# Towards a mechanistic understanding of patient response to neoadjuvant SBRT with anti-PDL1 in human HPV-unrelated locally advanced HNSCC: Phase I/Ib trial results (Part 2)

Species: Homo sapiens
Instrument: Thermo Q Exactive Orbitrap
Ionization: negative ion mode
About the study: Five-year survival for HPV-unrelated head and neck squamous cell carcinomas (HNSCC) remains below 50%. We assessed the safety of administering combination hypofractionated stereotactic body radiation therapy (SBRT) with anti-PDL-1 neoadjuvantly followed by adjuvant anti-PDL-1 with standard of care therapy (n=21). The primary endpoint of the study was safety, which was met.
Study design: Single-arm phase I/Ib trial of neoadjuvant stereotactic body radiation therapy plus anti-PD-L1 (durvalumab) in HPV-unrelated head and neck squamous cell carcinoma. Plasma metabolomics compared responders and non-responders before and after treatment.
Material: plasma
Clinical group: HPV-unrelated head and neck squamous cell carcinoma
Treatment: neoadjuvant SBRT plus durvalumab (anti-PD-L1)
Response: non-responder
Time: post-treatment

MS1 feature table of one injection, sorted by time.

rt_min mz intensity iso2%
3.20 174.005 2.8e4 -
3.20 188.045 2.4e4 -
3.20 114.018 2.4e4 -
3.20 147.049 2.3e4 -
3.20 289.095 2.2e4 -
3.20 254.043 2.2e4 -
3.20 166.025 2.2e4 -
3.20 214.060 2.1e4 -
3.21 156.038 5.4e4 -
3.22 161.009 1.2e5 -
3.22 196.050 5.6e4 -
3.22 241.047 4.4e4 -
3.22 519.390 3.9e4 -
3.22 578.346 3.7e4 -
3.22 279.075 2.5e4 -
3.22 251.080 2.3e4 -
3.22 205.026 2.1e4 -
3.22 277.059 2.1e4 -
3.22 148.038 7.9e4 -
3.22 215.068 7.8e4 -
3.22 238.048 5.9e4 -
3.22 159.054 5.1e4 -
3.22 157.038 5.0e4 -
3.22 175.044 4.7e4 -
3.22 254.079 4.4e4 -
3.22 251.068 4.3e4 -
3.22 169.034 3.5e4 -
3.22 231.063 3.5e4 -
3.22 134.018 3.3e4 -
3.22 162.053 3.2e4 -
3.22 243.100 3.2e4 -
3.22 133.003 3.1e4 -
3.22 198.065 2.9e4 -
3.22 228.063 2.8e4 -
3.22 265.059 2.7e4 -
3.22 168.056 2.7e4 -
3.22 291.111 2.4e4 -
3.22 213.041 2.3e4 -
3.22 235.061 2.0e4 -
3.24 110.023 2.0e4 -
3.25 114.008 1.6e5 -
3.25 147.006 3.6e4 -
3.25 192.052 3.1e4 -
3.25 122.054 3.1e4 -
3.25 90.016 2.5e4 -
3.25 125.054 2.2e4 -
3.25 189.077 6.0e4 -
3.25 229.084 4.6e4 -
3.25 224.032 3.3e4 -
3.26 533.406 1.7e5 -
3.26 283.264 1.3e5 -
3.26 367.261 4.8e4 -
3.26 509.361 4.7e4 -
3.26 311.168 4.7e4 -
3.26 391.305 4.1e4 -
3.26 155.001 3.9e4 -
3.26 840.575 3.7e4 -
3.26 279.111 3.6e4 -
3.26 365.218 3.4e4 -
3.26 844.606 3.1e4 -
3.26 149.082 2.8e4 -
3.26 120.032 2.5e4 -
3.26 191.093 2.2e4 -
3.26 254.116 2.2e4 -
3.27 119.047 1.3e5 -
3.27 160.014 1.0e5 -
3.27 235.073 9.2e4 -
3.27 144.039 7.5e4 -
3.27 171.054 7.1e4 -
3.27 171.018 5.1e4 -
3.27 140.012 4.3e4 -
3.27 135.042 4.0e4 -
3.27 147.019 3.7e4 -
3.27 143.047 3.7e4 -
3.27 182.034 3.6e4 -
3.27 149.022 3.5e4 -
3.27 117.032 3.2e4 -
3.27 240.052 3.1e4 -
3.27 104.000 2.6e4 -
3.27 193.051 2.5e4 -
3.28 269.248 1.5e5 -
3.28 150.066 1.0e5 -
3.28 210.053 8.8e4 -
3.28 185.033 8.6e4 -
3.28 238.084 8.3e4 -
3.28 214.036 6.6e4 -
3.28 264.100 5.3e4 -
3.28 226.073 4.8e4 -
3.28 176.045 4.3e4 -
3.28 220.062 4.3e4 -
3.28 193.039 3.5e4 -
3.28 189.028 3.4e4 -
3.28 197.065 3.3e4 -
3.28 247.048 3.3e4 -
3.28 185.070 3.3e4 -
3.28 277.095 3.3e4 -
3.28 260.069 3.2e4 -
3.28 249.053 3.2e4 -
3.28 230.068 3.1e4 -
3.28 194.021 3.1e4 -
